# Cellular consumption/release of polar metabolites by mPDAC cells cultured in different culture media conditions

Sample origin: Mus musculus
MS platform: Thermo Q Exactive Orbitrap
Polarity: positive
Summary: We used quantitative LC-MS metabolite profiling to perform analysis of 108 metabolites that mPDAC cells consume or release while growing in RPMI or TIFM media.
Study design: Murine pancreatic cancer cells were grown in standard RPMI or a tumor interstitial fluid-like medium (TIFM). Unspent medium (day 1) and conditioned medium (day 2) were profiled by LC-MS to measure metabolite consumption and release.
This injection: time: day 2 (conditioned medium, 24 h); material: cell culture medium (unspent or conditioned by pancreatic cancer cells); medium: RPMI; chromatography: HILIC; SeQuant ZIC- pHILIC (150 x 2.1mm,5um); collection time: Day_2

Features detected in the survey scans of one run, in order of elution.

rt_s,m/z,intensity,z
396,287.218,1.2e5,-
396,237.907,1.2e5,-
396,227.561,1.2e5,-
396,115.618,1.1e5,-
396,395.818,1.1e5,-
396,72.699,1.1e5,-
396,78.099,9.8e4,-
396,303.229,9.7e4,-
396,87.603,9.4e4,-
396,98.952,8.7e4,-
397,95.061,3.2e5,-
397,313.177,3.1e5,-
397,331.223,2.7e5,-
397,276.091,2.7e5,-
397,274.275,2.7e5,-
397,272.136,2.5e5,-
397,159.480,2.3e5,-
397,263.197,2.0e5,-
397,245.195,1.8e5,-
397,144.157,1.7e5,-
397,256.781,1.6e5,-
397,128.709,1.6e5,-
397,350.414,1.6e5,-
397,824.702,1.5e5,-
397,168.776,1.4e5,-
397,541.364,1.3e5,-
397,264.962,1.3e5,-
397,437.021,1.3e5,-
397,90.458,1.2e5,-
397,106.000,1.2e5,-
397,115.018,1.1e5,-
397,71.804,1.1e5,-
397,82.646,1.0e5,-
397,72.399,1.0e5,-
397,86.420,1.0e5,-
397,88.791,1.0e5,-
397,81.207,9.9e4,-
397,98.002,8.9e4,-
397,78.775,8.2e4,-
398,424.045,3.4e5,-
